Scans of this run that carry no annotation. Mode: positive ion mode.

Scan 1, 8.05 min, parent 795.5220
-----
161.1286: 0.06
179.1128: 0.06
195.0885: 0.07
266.8563: 0.06
311.1699: 0.06
343.2101: 0.05
352.2477: 0.06
353.1736: 0.06
354.1642: 0.06
377.1886: 0.05
399.1252: 0.06
405.0602: 0.06
406.2091: 0.06
431.1759: 0.06
437.1982: 0.06
482.2380: 0.06
494.2947: 0.07
550.1145: 0.06
585.6463: 0.07
586.1996: 0.06
587.2926: 0.07
593.3564: 0.06
634.9837: 0.06
635.5549: 0.07
655.6763: 0.06
668.8483: 0.06
762.3255: 0.08
795.5204: 1.00
-----

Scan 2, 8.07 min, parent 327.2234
-----
95.0467: 0.13
105.0716: 0.14
121.0658: 0.12
121.0965: 0.12
135.0776: 0.13
135.1192: 0.13
141.0896: 0.11
143.0827: 0.11
163.1081: 0.12
170.0099: 0.11
173.1317: 0.13
180.0921: 0.11
185.1313: 0.11
186.2188: 0.12
187.0348: 0.11
192.1888: 0.11
194.9793: 0.13
198.9547: 0.11
199.1285: 0.10
199.1481: 0.14
201.1814: 0.12
203.1202: 0.12
209.1159: 0.11
220.1197: 0.11
283.1978: 0.11
286.1794: 0.12
295.8878: 0.12
327.2224: 1.00
-----

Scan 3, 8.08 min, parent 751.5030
-----
102.0630: 0.04
146.0916: 0.03
177.1070: 0.04
192.0785: 0.03
213.0870: 0.04
271.0837: 0.03
281.2343: 0.04
292.0876: 0.03
319.2118: 0.03
337.1971: 0.03
343.2130: 0.07
353.1670: 0.06
355.2104: 0.10
355.2756: 0.03
371.1819: 0.08
373.2237: 0.04
373.2723: 0.04
396.1758: 0.03
407.3275: 0.03
450.2830: 0.03
451.3075: 0.03
455.1384: 0.03
455.3351: 0.05
465.2486: 0.03
472.2161: 0.04
625.9607: 0.03
729.3717: 0.04
751.5023: 1.00
-----

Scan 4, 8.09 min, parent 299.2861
-----
91.0637: 0.14
95.0925: 0.17
96.0969: 0.12
97.1119: 0.15
105.0798: 0.19
107.0949: 0.43
108.1016: 0.19
109.1100: 0.30
111.0888: 0.14
119.0969: 0.19
122.0062: 0.12
123.0315: 0.11
123.1284: 0.40
133.1136: 0.30
135.1288: 0.33
139.1332: 0.11
141.1400: 1.00
147.1275: 0.35
161.1440: 0.20
163.1653: 0.11
166.1446: 0.14
169.1758: 0.29
175.1645: 0.14
199.1279: 0.12
219.2280: 0.13
235.2632: 0.11
245.2525: 0.13
253.2753: 0.21
-----

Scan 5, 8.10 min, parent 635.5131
-----
186.1456: 0.06
201.0907: 0.06
218.1457: 0.05
253.1695: 0.06
264.9463: 0.05
301.1667: 0.07
321.2681: 0.25
324.8332: 0.07
327.2595: 0.09
335.1548: 0.06
335.1917: 0.11
337.1443: 0.06
337.2361: 0.50
338.2385: 0.11
343.2489: 0.06
351.2033: 0.06
355.2491: 1.00
355.3125: 0.07
356.2476: 0.20
357.2495: 0.09
371.2241: 0.11
373.2613: 0.40
374.2598: 0.08
406.2134: 0.06
423.3132: 0.05
455.8926: 0.05
622.0814: 0.05
635.5141: 0.26
-----

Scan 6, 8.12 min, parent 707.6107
-----
163.1782: 0.02
177.1414: 0.04
178.1425: 0.02
191.9440: 0.02
321.2950: 0.07
328.2861: 0.02
337.2878: 0.02
353.2351: 0.02
355.2747: 0.06
365.3220: 0.02
368.3507: 0.02
381.3673: 0.02
403.1222: 0.02
414.2137: 0.02
450.1613: 0.02
456.4381: 0.02
469.3676: 0.02
515.1512: 0.02
525.2896: 0.02
547.2244: 0.02
552.5901: 0.02
569.3115: 0.02
601.8351: 0.02
604.3885: 0.02
633.0820: 0.02
673.5173: 0.02
678.0525: 0.02
707.6099: 1.00
-----

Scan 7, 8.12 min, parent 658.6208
-----
131.0919: 0.08
133.0131: 0.07
133.1086: 1.00
134.1148: 0.09
138.9122: 0.05
175.1240: 0.08
177.0868: 0.06
177.1433: 0.62
199.1324: 0.06
219.1664: 0.06
221.1768: 0.18
239.1877: 0.08
265.2085: 0.13
288.1402: 0.06
321.2935: 0.16
337.2599: 0.06
355.2728: 0.13
359.1866: 0.06
361.2618: 0.06
371.2487: 0.09
371.2816: 0.09
372.3294: 0.06
373.2909: 0.06
375.1503: 0.06
459.3564: 0.35
460.3577: 0.18
461.3623: 0.09
658.6201: 0.10
-----

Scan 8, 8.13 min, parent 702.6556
-----
89.0758: 0.11
102.0902: 0.13
107.0728: 0.11
116.1095: 0.11
124.1031: 0.15
133.1076: 1.00
134.1131: 0.22
142.0791: 0.13
177.1422: 0.46
179.1669: 0.15
221.1779: 0.31
239.1919: 0.13
337.2651: 0.17
355.2768: 0.15
379.4016: 0.13
397.8509: 0.11
402.3801: 0.13
459.3556: 0.16
460.3635: 0.13
461.3738: 0.11
502.1360: 0.12
503.3929: 0.34
528.1091: 0.13
544.2383: 0.12
562.2540: 0.12
623.5594: 0.13
700.5397: 0.13
702.6564: 0.19
-----

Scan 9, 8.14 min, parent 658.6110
-----
132.1002: 0.11
133.1078: 1.00
135.0248: 0.09
177.1403: 0.79
219.1533: 0.11
220.1580: 0.11
221.1741: 0.17
223.1888: 0.09
279.9212: 0.09
309.2393: 0.14
321.2899: 0.24
322.2924: 0.11
353.2726: 0.13
354.2429: 0.12
357.2659: 0.12
360.3162: 0.09
361.1771: 0.09
361.3383: 0.18
371.2845: 0.11
373.2893: 0.12
379.2048: 0.09
415.3156: 0.15
416.3358: 0.11
424.1302: 0.10
459.3477: 0.38
460.3523: 0.23
642.7328: 0.10
658.6145: 0.10
-----

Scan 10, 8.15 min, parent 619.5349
-----
229.9619: 0.01
289.9850: 0.02
290.9714: 0.01
291.9802: 0.02
292.9665: 0.02
321.2903: 0.20
321.3477: 0.01
322.2951: 0.03
327.2851: 0.02
330.0100: 0.01
333.0493: 0.01
337.2603: 0.01
341.2636: 0.01
350.0136: 0.01
352.0168: 0.02
354.0197: 0.01
355.2729: 0.01
394.0321: 0.02
414.0403: 0.03
437.3061: 0.01
456.0585: 0.01
476.0663: 0.03
478.0618: 0.05
520.0767: 0.01
540.0885: 0.12
541.0946: 0.01
558.1008: 0.03
619.5347: 1.00
-----

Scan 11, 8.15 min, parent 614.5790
-----
61.0825: 0.08
102.0887: 0.08
108.1063: 0.08
133.1069: 1.00
135.1149: 0.07
140.0853: 0.07
151.1237: 0.07
175.9774: 0.08
177.1404: 0.55
178.1466: 0.11
221.1705: 0.13
239.1880: 0.07
265.2053: 0.15
277.2667: 0.08
313.2854: 0.08
321.2859: 0.15
327.2661: 0.14
329.2981: 0.11
331.2631: 0.07
339.2759: 0.07
402.3103: 0.07
415.3177: 0.62
416.3280: 0.18
417.3226: 0.09
513.9531: 0.07
555.1317: 0.07
597.5519: 0.09
614.5803: 0.08
-----

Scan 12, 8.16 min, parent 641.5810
-----
133.1073: 0.45
142.9646: 0.14
145.0472: 0.16
146.1121: 0.15
177.1376: 0.27
178.1412: 0.14
269.1899: 0.12
279.1302: 0.13
299.2451: 0.12
299.3105: 0.21
313.3192: 0.28
321.2875: 0.16
325.2411: 0.14
337.2609: 0.23
342.9893: 0.14
343.2782: 1.00
344.2770: 0.49
345.2900: 0.14
355.2735: 0.15
356.2739: 0.17
359.2632: 0.19
388.0878: 0.12
396.2328: 0.14
434.9618: 0.13
459.3618: 0.12
502.3022: 0.13
522.2109: 0.12
596.2746: 0.13
-----

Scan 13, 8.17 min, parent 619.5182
-----
126.0066: 0.01
133.1016: 0.01
186.9879: 0.01
241.9724: 0.01
287.9812: 0.01
291.9799: 0.01
311.9879: 0.01
321.2820: 0.16
322.2849: 0.03
331.9946: 0.02
337.2487: 0.01
339.2701: 0.01
352.0054: 0.01
354.0046: 0.01
354.9777: 0.01
355.2661: 0.01
371.2291: 0.01
394.0192: 0.02
414.0292: 0.02
416.0277: 0.01
456.0471: 0.03
458.0461: 0.01
476.0554: 0.04
478.0499: 0.04
540.0770: 0.11
541.0757: 0.01
558.0897: 0.03
619.5180: 1.00
-----

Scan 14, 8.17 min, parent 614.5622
-----
91.0890: 0.07
130.0937: 0.07
131.0841: 0.10
133.1026: 1.00
134.1074: 0.12
168.0627: 0.07
177.1344: 0.84
178.1709: 0.07
221.1657: 0.12
223.2066: 0.06
283.2087: 0.11
292.2087: 0.07
309.2417: 0.09
313.2668: 0.06
318.2542: 0.07
321.2816: 0.23
325.3256: 0.08
337.2428: 0.09
339.2765: 0.07
343.2635: 0.07
355.2595: 0.10
371.2774: 0.18
373.2682: 0.10
415.3062: 0.66
463.0727: 0.07
494.3101: 0.07
507.3358: 0.07
614.5658: 0.09
-----

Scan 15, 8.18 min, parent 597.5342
-----
111.1296: 0.11
133.1045: 1.00
134.1069: 0.10
137.1477: 0.10
175.1167: 0.11
177.1335: 0.46
239.0897: 0.10
245.2488: 0.14
253.2803: 0.12
263.2718: 0.11
279.2589: 0.11
281.2824: 0.14
299.1992: 0.11
299.2930: 0.26
300.1766: 0.12
300.3004: 0.14
301.1783: 0.30
303.0594: 0.12
315.7519: 0.10
319.2500: 0.13
321.2807: 0.80
322.2821: 0.11
327.2679: 0.14
329.2863: 0.18
353.2154: 0.13
359.4241: 0.13
415.3040: 0.17
425.1101: 0.11
-----

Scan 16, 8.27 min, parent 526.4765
-----
52.9855: 0.06
89.1171: 0.07
133.0970: 1.00
134.1025: 0.10
135.1056: 0.06
177.1279: 0.38
178.1289: 0.07
178.1461: 0.06
184.0864: 0.06
195.1441: 0.05
198.1447: 0.05
205.0157: 0.05
221.1575: 0.10
239.1707: 0.15
240.1720: 0.06
283.1999: 0.08
289.1494: 0.06
301.1670: 0.05
321.2586: 0.07
327.2311: 0.68
328.2318: 0.14
329.2453: 0.05
393.2551: 0.06
400.9678: 0.05
409.2057: 0.06
448.2612: 0.05
459.6714: 0.06
524.4257: 0.06
-----

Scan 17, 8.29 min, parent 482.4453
-----
131.1013: 0.08
133.0976: 1.00
141.9913: 0.08
145.1137: 0.08
150.9716: 0.08
151.1103: 0.08
151.1573: 0.09
154.0797: 0.08
159.0944: 0.08
161.9960: 0.07
163.1492: 0.08
177.1272: 0.42
195.1425: 0.21
214.8278: 0.07
239.1691: 0.23
250.1660: 0.10
257.1086: 0.08
283.2013: 0.53
284.2043: 0.20
285.2022: 0.08
324.0367: 0.08
339.3170: 0.07
359.2921: 0.08
360.2535: 0.08
407.2497: 0.08
414.9844: 0.08
445.1731: 0.08
465.3444: 0.07
-----

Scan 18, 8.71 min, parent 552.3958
-----
104.1062: 0.15
133.0639: 0.05
141.9649: 0.08
173.0205: 0.09
184.0737: 1.00
185.0736: 0.09
188.0182: 0.07
250.9594: 0.05
267.1635: 0.09
273.1750: 0.06
283.1367: 0.13
284.1450: 0.08
285.1741: 0.10
297.1324: 0.05
299.1304: 0.09
300.1422: 0.05
301.1432: 0.29
301.1880: 0.06
303.1839: 0.06
318.0822: 0.05
319.1565: 0.26
320.1678: 0.07
323.1952: 0.08
337.1714: 0.05
369.3334: 0.05
508.2069: 0.07
534.3958: 0.07
552.4005: 0.34
-----

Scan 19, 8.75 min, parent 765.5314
-----
133.0936: 0.07
170.9966: 0.04
199.1488: 0.04
267.1639: 0.13
268.1672: 0.04
285.1725: 0.25
286.1774: 0.04
303.1854: 0.42
304.1882: 0.04
304.2637: 0.04
305.1857: 0.07
306.1618: 0.04
326.2091: 0.05
330.1487: 0.04
377.0444: 0.04
379.2206: 0.04
495.3717: 0.10
496.3751: 0.06
497.3755: 0.05
549.3288: 0.05
610.0157: 0.04
610.3546: 0.06
629.3531: 0.04
671.2899: 0.04
695.3577: 0.04
755.9053: 0.05
763.7627: 0.04
765.5321: 1.00
-----

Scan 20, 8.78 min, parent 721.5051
-----
122.0564: 0.03
133.0889: 0.03
177.1120: 0.03
181.0757: 0.03
184.0677: 0.03
219.1338: 0.03
222.8749: 0.03
253.0861: 0.03
258.1456: 0.04
265.1646: 0.03
267.0844: 0.03
267.1747: 0.03
277.1109: 0.03
284.1235: 0.03
285.1733: 0.03
303.1829: 0.03
306.2747: 0.03
428.2125: 0.03
449.2708: 0.03
454.1080: 0.03
454.2266: 0.03
470.1705: 0.03
495.3708: 0.03
499.1060: 0.03
501.4802: 0.03
534.1711: 0.03
543.1951: 0.04
721.5057: 1.00
-----

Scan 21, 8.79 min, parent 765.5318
-----
109.1003: 0.09
129.0677: 0.09
133.0893: 0.10
135.1192: 0.10
144.0733: 0.08
165.0933: 0.08
209.1829: 0.10
243.1608: 0.08
274.1803: 0.08
285.1741: 0.11
303.1869: 0.14
305.1849: 0.08
342.2157: 0.09
352.9963: 0.09
406.1761: 0.08
415.1630: 0.08
440.1744: 0.09
457.2225: 0.09
495.3719: 0.13
496.3653: 0.08
509.1658: 0.09
520.7495: 0.11
547.8007: 0.10
571.1578: 0.08
631.3146: 0.10
678.1572: 0.08
762.2254: 0.08
765.5338: 1.00
-----

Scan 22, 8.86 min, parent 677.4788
-----
102.0687: 0.01
138.0322: 0.02
143.1157: 0.02
189.1261: 0.02
241.0389: 0.01
251.0661: 0.01
258.0112: 0.02
303.1792: 0.02
311.2096: 0.01
313.2116: 0.02
319.1873: 0.02
324.1263: 0.02
327.2414: 0.02
337.2071: 0.03
346.9644: 0.02
356.9134: 0.01
372.2232: 0.02
399.2270: 0.02
433.2038: 0.01
441.4929: 0.01
478.1387: 0.01
562.5723: 0.02
573.7494: 0.01
615.2897: 0.02
649.3767: 0.02
662.1072: 0.02
671.8508: 0.02
677.4793: 1.00
-----

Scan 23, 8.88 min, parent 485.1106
-----
120.1249: 0.06
141.0212: 0.06
149.0594: 0.09
167.0580: 0.08
193.0030: 0.06
207.0292: 0.06
215.0684: 0.06
223.0670: 0.07
224.0700: 0.08
225.0453: 0.10
225.0633: 0.06
226.0610: 0.08
227.0428: 0.10
234.8574: 0.06
268.9969: 0.09
281.0525: 0.06
282.0504: 0.07
283.0505: 0.08
284.0522: 0.06
299.0715: 0.09
301.0537: 0.07
303.0650: 0.07
321.2234: 0.07
335.1960: 0.06
361.0222: 0.08
396.9188: 0.06
469.7995: 0.08
485.1115: 1.00
-----

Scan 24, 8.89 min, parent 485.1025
-----
151.0396: 0.07
163.0937: 0.06
165.0849: 0.06
205.0678: 0.08
207.0286: 0.06
209.0211: 0.13
219.0352: 0.05
223.0596: 0.09
225.0385: 0.12
225.0573: 0.17
226.0412: 0.06
227.0356: 0.14
230.0042: 0.05
241.1052: 0.05
268.9885: 0.06
281.0503: 0.05
282.0420: 0.06
283.0387: 0.12
286.9987: 0.06
288.9935: 0.06
299.0553: 0.08
301.0526: 0.15
302.0572: 0.12
306.9925: 0.06
317.1701: 0.06
339.2148: 0.05
395.4077: 0.06
485.1018: 1.00
-----

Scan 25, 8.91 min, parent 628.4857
-----
104.1031: 0.06
117.0875: 0.06
128.0689: 0.07
133.0834: 1.00
134.0864: 0.06
134.9687: 0.10
136.0609: 0.07
159.0974: 0.07
171.0686: 0.07
177.1087: 0.32
185.1579: 0.08
221.1287: 0.06
247.0959: 0.09
265.1518: 0.07
283.1740: 0.08
301.1347: 0.10
323.2010: 0.07
327.1939: 0.09
333.1393: 0.11
335.1814: 0.12
336.3288: 0.07
379.1472: 0.06
415.2445: 0.36
415.2899: 0.08
416.2458: 0.22
585.4194: 0.07
612.4608: 0.07
628.4792: 0.07
-----

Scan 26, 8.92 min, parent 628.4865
-----
133.0837: 1.00
134.0857: 0.25
140.0688: 0.07
175.0951: 0.12
177.1089: 0.51
177.1456: 0.08
203.1793: 0.08
204.0018: 0.07
207.9300: 0.07
221.1412: 0.15
223.1555: 0.08
230.1067: 0.07
283.1697: 0.08
297.1022: 0.09
302.1414: 0.14
309.1792: 0.09
312.0775: 0.08
319.1969: 0.08
329.2384: 0.11
341.2057: 0.07
347.2447: 0.08
371.2318: 0.10
373.2677: 0.08
378.6945: 0.09
415.2450: 0.48
416.2508: 0.16
561.1151: 0.08
628.4924: 0.08
-----

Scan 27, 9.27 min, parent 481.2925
-----
99.9888: 0.08
112.9943: 0.07
133.0981: 0.08
219.0542: 0.08
220.1264: 0.09
233.0090: 0.08
285.1697: 0.08
285.2167: 0.08
286.1037: 0.08
300.1928: 0.09
303.1875: 0.07
319.1924: 0.09
327.2222: 0.08
331.1425: 0.08
332.1525: 0.08
334.2061: 0.09
337.1853: 0.17
355.0907: 0.10
355.2230: 0.44
356.1962: 0.08
356.2251: 0.14
358.2742: 0.08
359.0233: 0.08
359.0761: 0.08
397.0892: 0.11
397.2239: 0.12
464.3138: 0.08
481.2907: 1.00
-----

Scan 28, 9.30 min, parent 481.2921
-----
137.0927: 0.10
160.9614: 0.13
173.0117: 0.12
177.1675: 0.11
204.0540: 0.10
235.0434: 0.11
241.1038: 0.11
267.1719: 0.10
268.0857: 0.11
279.0599: 0.11
309.2281: 0.12
313.3525: 0.11
323.1807: 0.10
333.2366: 0.11
338.1882: 0.14
343.2312: 0.10
351.2431: 0.19
351.2803: 0.10
355.2250: 0.49
356.2271: 0.23
357.2403: 0.13
359.9203: 0.11
407.2944: 0.10
413.3260: 0.10
415.8516: 0.10
423.2905: 0.10
462.2730: 0.10
481.2919: 1.00
-----

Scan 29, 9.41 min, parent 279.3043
-----
97.1040: 0.12
105.0701: 0.11
107.0813: 0.09
121.0282: 0.11
126.9693: 0.10
128.0467: 0.10
149.0238: 1.00
150.0215: 0.14
157.1036: 0.11
160.0347: 0.10
162.9904: 0.12
166.0910: 0.10
180.9179: 0.11
193.1082: 0.11
198.0956: 0.12
200.1516: 0.09
206.1066: 0.11
207.9428: 0.10
210.8711: 0.09
215.1910: 0.10
217.1023: 0.12
217.8674: 0.10
226.1662: 0.09
231.1166: 0.11
234.1304: 0.12
235.1197: 0.10
238.2175: 0.13
239.1726: 0.10
-----

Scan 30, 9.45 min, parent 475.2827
-----
98.9848: 0.11
107.0310: 0.11
118.0911: 0.10
123.1138: 0.11
130.1095: 0.12
192.1014: 0.10
229.0628: 0.11
238.0911: 0.12
251.0390: 1.00
252.0440: 0.23
283.0110: 0.10
289.0926: 0.14
299.8231: 0.12
301.9574: 0.10
302.9495: 0.10
307.1021: 0.63
307.1678: 0.17
308.0950: 0.13
313.1891: 0.11
318.2078: 0.14
332.2014: 0.10
347.9813: 0.13
352.1318: 0.12
362.3015: 0.10
363.1602: 0.48
387.1555: 0.16
430.3298: 0.11
473.1361: 0.11
-----

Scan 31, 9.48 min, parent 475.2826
-----
143.0163: 0.09
156.0069: 0.09
159.1107: 0.08
163.0615: 0.10
175.0151: 0.08
196.9775: 0.08
197.0584: 0.09
219.9134: 0.09
238.0720: 0.09
251.0394: 0.80
252.0428: 0.22
281.1772: 0.15
299.1925: 0.09
302.0808: 0.09
307.0989: 1.00
308.1048: 0.16
309.0999: 0.11
310.1002: 0.09
312.0003: 0.08
316.1642: 0.10
323.2368: 0.11
337.1831: 0.18
338.1948: 0.11
363.1623: 0.60
364.1646: 0.13
364.2067: 0.09
393.1260: 0.09
412.6792: 0.10
-----

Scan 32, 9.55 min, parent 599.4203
-----
105.0644: 0.04
153.1243: 0.04
219.1672: 0.05
221.0782: 0.03
232.1096: 0.03
280.1241: 0.04
285.2508: 0.03
291.2537: 0.04
296.2027: 0.04
303.2067: 0.04
318.1741: 0.03
319.1870: 0.70
320.1893: 0.17
321.2338: 0.04
325.2010: 0.06
337.1978: 1.00
338.1993: 0.16
339.1974: 0.07
343.9200: 0.04
349.2526: 0.04
355.2043: 0.13
389.2686: 0.04
433.2856: 0.04
441.2036: 0.04
449.2903: 0.04
474.1120: 0.04
485.2701: 0.04
560.2147: 0.04
-----

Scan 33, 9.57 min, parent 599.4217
-----
114.0851: 0.06
121.1051: 0.08
173.0504: 0.06
219.1650: 0.05
222.9924: 0.05
246.1161: 0.06
257.1198: 0.05
272.0432: 0.05
294.0951: 0.06
301.1341: 0.08
302.1450: 0.06
318.1185: 0.05
319.1882: 0.33
320.1965: 0.07
321.1677: 0.06
325.2775: 0.05
329.2005: 0.05
331.6793: 0.06
332.7118: 0.05
337.1989: 1.00
338.2024: 0.30
339.1965: 0.07
355.2120: 0.16
356.2120: 0.05
357.2375: 0.05
409.2107: 0.05
504.0826: 0.05
558.3223: 0.06
-----

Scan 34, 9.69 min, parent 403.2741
-----
104.9260: 0.05
107.0502: 0.05
125.0166: 0.05
148.0050: 0.05
148.0751: 0.05
168.0066: 0.05
171.1364: 0.10
189.1142: 0.05
191.0051: 0.04
196.0572: 0.04
197.0520: 0.04
199.0690: 0.04
213.1038: 0.04
215.9950: 0.06
229.0313: 0.04
229.0704: 0.04
254.0621: 0.04
261.1060: 0.04
290.0215: 0.05
299.1387: 0.05
319.1876: 0.07
321.2727: 0.04
324.0555: 0.04
337.2000: 0.11
363.1067: 0.04
379.4218: 0.04
401.1994: 0.07
403.2712: 1.00
-----

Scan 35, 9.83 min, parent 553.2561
-----
119.0849: 0.03
119.1032: 0.03
133.0867: 0.03
168.0179: 0.03
171.0045: 0.03
171.0642: 0.03
205.1517: 0.03
228.1345: 0.03
270.0553: 0.03
279.1464: 0.03
283.1460: 0.03
285.2371: 0.03
311.7502: 0.03
312.1785: 0.03
327.2009: 0.03
327.2260: 0.03
338.1754: 0.03
360.2827: 0.02
377.9019: 0.03
386.1618: 0.03
389.3911: 0.03
405.1712: 0.04
419.1820: 0.13
419.2435: 0.03
511.6808: 0.03
538.0880: 0.03
551.3563: 0.03
553.2544: 1.00
-----

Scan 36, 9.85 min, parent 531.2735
-----
83.0191: 0.03
102.1309: 0.03
105.0709: 0.04
107.0854: 0.05
111.0425: 0.07
113.0597: 0.03
115.0560: 0.03
117.0697: 0.04
118.0726: 0.03
119.0848: 1.00
120.0885: 0.10
133.0656: 0.12
133.1013: 0.03
135.0823: 0.14
136.0867: 0.03
137.1368: 0.03
156.9888: 0.03
177.0907: 0.03
237.1652: 0.03
249.0197: 0.03
263.1266: 0.11
264.1301: 0.05
265.2582: 0.03
307.1167: 0.03
335.3029: 0.03
339.2139: 0.03
342.2153: 0.03
383.0349: 0.03
-----

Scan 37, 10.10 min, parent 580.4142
-----
104.1025: 0.09
137.1257: 0.06
140.0648: 0.06
145.1013: 0.06
155.0078: 0.05
166.0908: 0.05
173.0142: 0.07
184.0686: 1.00
185.0670: 0.05
219.1755: 0.07
219.2299: 0.05
226.0096: 0.06
245.9539: 0.06
250.1364: 0.06
252.0609: 0.06
258.1163: 0.08
277.2114: 0.05
301.1326: 0.08
302.1359: 0.10
303.1560: 0.08
303.2599: 0.06
330.7309: 0.06
338.8816: 0.06
392.6884: 0.07
397.3595: 0.06
420.8475: 0.06
562.4010: 0.05
580.4160: 0.22
-----

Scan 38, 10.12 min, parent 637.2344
-----
60.9468: 0.04
89.1033: 0.04
135.1045: 0.03
147.1004: 0.19
161.0624: 0.04
189.1419: 0.05
227.0206: 0.05
239.0213: 0.15
295.0777: 0.06
313.0862: 0.05
336.9869: 0.33
337.9881: 0.08
375.8848: 0.04
392.8824: 0.04
393.0416: 0.59
394.0479: 0.06
394.0968: 0.04
414.0222: 0.04
469.0663: 0.19
470.0699: 0.08
525.1207: 0.47
526.1263: 0.19
527.1273: 0.11
580.1227: 0.06
581.1780: 1.00
582.1827: 0.43
583.1792: 0.08
637.2342: 0.33
-----

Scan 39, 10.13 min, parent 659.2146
-----
125.0077: 0.06
176.0072: 0.08
194.1408: 0.05
217.0463: 0.07
244.8605: 0.05
253.0268: 0.06
287.1325: 0.09
291.9589: 0.06
296.8701: 0.07
335.2192: 0.06
340.1223: 0.07
340.2286: 0.07
343.1791: 0.06
353.9330: 0.06
357.1638: 0.06
381.0819: 0.07
480.0837: 0.06
494.0949: 0.06
499.2867: 0.06
530.5813: 0.06
535.0179: 0.07
545.1990: 0.06
549.0394: 0.06
549.1558: 0.06
573.3634: 0.06
589.1725: 0.06
657.3742: 0.06
659.2128: 1.00
-----

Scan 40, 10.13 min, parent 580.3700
-----
104.0966: 0.18
105.1048: 0.05
107.9537: 0.05
124.9877: 0.10
149.0771: 0.06
168.0562: 0.06
184.0538: 1.00
184.9899: 0.05
185.0559: 0.11
225.0100: 0.06
235.9206: 0.05
250.1263: 0.07
258.0861: 0.07
284.9977: 0.05
301.1102: 0.08
302.1089: 0.05
323.2651: 0.05
325.1655: 0.05
339.1882: 0.06
341.2560: 0.07
397.3242: 0.15
423.7557: 0.06
461.0823: 0.05
519.9444: 0.06
557.1733: 0.05
562.3635: 0.05
565.5560: 0.05
580.3674: 0.30
-----

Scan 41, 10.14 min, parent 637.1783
-----
147.0871: 0.12
189.1255: 0.03
227.0021: 0.02
238.9985: 0.07
295.0503: 0.03
336.9564: 0.32
337.9607: 0.05
393.0091: 0.44
394.0126: 0.06
469.0241: 0.09
470.0280: 0.02
525.0755: 0.39
526.0785: 0.11
527.0793: 0.02
581.1271: 1.00
582.1298: 0.34
583.1318: 0.08
637.1786: 0.31
-----

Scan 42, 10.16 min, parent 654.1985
-----
147.0862: 0.04
148.0923: 0.02
238.9992: 0.09
295.0482: 0.05
336.9566: 0.15
337.9621: 0.02
351.0907: 0.02
393.0096: 0.23
393.0655: 0.02
394.0148: 0.07
394.0531: 0.03
449.0581: 0.02
469.0231: 0.03
470.0299: 0.02
525.0760: 0.36
526.0781: 0.11
527.0766: 0.02
581.1272: 1.00
582.1297: 0.44
583.1288: 0.05
637.1766: 0.67
638.1803: 0.28
639.1848: 0.07
-----

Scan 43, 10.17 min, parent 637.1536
-----
147.0817: 0.09
162.9767: 0.02
189.1186: 0.02
238.9897: 0.07
295.0381: 0.03
336.9435: 0.43
337.9458: 0.05
392.9922: 0.44
393.9949: 0.08
469.0047: 0.08
525.0540: 0.42
526.0565: 0.11
527.0601: 0.02
581.1036: 1.00
582.1064: 0.31
583.1078: 0.07
637.1514: 0.28
-----

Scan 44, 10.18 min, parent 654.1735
-----
147.0824: 0.06
238.9886: 0.04
336.9423: 0.14
337.9462: 0.02
392.9924: 0.17
393.9958: 0.04
449.0372: 0.02
469.0038: 0.03
470.0080: 0.02
525.0530: 0.24
526.0587: 0.06
581.0186: 0.02
581.1020: 1.00
582.1066: 0.25
583.1124: 0.07
637.1502: 0.64
638.1544: 0.22
639.1572: 0.05
-----

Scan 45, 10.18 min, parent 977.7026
-----
581.1035: 0.05
582.1069: 0.03
637.1507: 0.14
638.1516: 0.06
659.1289: 1.00
660.1321: 0.40
661.1345: 0.07
662.1354: 0.03
677.1315: 0.03
-----

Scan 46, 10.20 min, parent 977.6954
-----
581.0967: 0.03
637.1445: 0.10
638.1466: 0.05
659.1237: 1.00
660.1254: 0.34
661.1274: 0.08
-----

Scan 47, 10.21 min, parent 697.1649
-----
392.9888: 0.04
525.0479: 0.03
581.0982: 0.15
582.1008: 0.04
637.1481: 0.10
638.1484: 0.05
659.1233: 1.00
660.1252: 0.19
-----

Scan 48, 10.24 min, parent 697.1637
-----
392.9879: 0.04
525.0499: 0.06
526.0486: 0.02
581.0946: 0.13
582.0999: 0.05
637.1445: 0.14
638.1483: 0.04
659.1227: 1.00
660.1254: 0.24
677.1259: 0.03
-----

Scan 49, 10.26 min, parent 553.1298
-----
101.0400: 0.06
165.0530: 0.05
172.8990: 0.04
172.9513: 0.06
177.0715: 0.04
184.0283: 0.05
200.9642: 0.08
233.0984: 0.04
245.0148: 0.05
257.1854: 0.05
285.0400: 0.07
295.1268: 0.08
301.0693: 0.05
313.1314: 0.05
314.1321: 0.04
327.0972: 0.09
331.1403: 0.08
336.9514: 0.11
351.1740: 0.04
354.0665: 0.05
419.0882: 0.13
420.0940: 0.04
486.9753: 0.04
494.6678: 0.05
496.1587: 0.06
508.1125: 0.04
551.1455: 0.07
553.1293: 1.00
-----

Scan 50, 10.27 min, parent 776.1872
-----
96.0587: 0.11
113.1270: 0.03
119.1410: 0.05
120.0561: 0.04
139.0394: 0.04
140.0362: 1.00
141.0386: 0.08
142.0401: 0.04
142.9248: 0.04
144.0618: 0.04
190.1175: 0.03
211.0624: 0.03
219.0484: 0.04
280.8784: 0.04
310.7987: 0.03
337.1959: 0.03
347.1074: 0.03
403.2045: 0.04
571.9347: 0.04
642.0270: 0.04
659.1365: 0.13
660.1447: 0.07
661.1407: 0.06
694.0757: 0.04
717.0950: 0.04
727.0295: 0.04
737.0625: 0.10
737.1487: 0.04
-----

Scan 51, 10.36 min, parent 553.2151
-----
149.0172: 0.07
160.9978: 0.07
223.0423: 0.05
226.0722: 0.05
257.2368: 0.05
281.0258: 0.05
285.0882: 0.05
285.9891: 0.06
288.9583: 0.05
295.0962: 0.05
295.1703: 0.15
297.7038: 0.05
298.0778: 0.05
301.1881: 0.12
303.0054: 0.05
313.1835: 0.11
321.2112: 0.05
325.1849: 0.05
331.1881: 0.09
332.1904: 0.09
376.9093: 0.06
413.8180: 0.05
419.1478: 0.12
419.2011: 0.05
425.2747: 0.06
497.2374: 0.06
528.6663: 0.05
553.2143: 1.00
-----

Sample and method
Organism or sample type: Homo sapiens
Mass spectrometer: maXis
Preparation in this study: C18 reversed-phase LC-MS/MS, positive polarity, maXis instrument.
Clinical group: inflammatory bowel disease
Material: stool
Method: C18 LC-MS/MS, positive mode, maXis
Dataset: IBD Biobank Stool Samples - C18-LC-MS/MS Positive Polarity
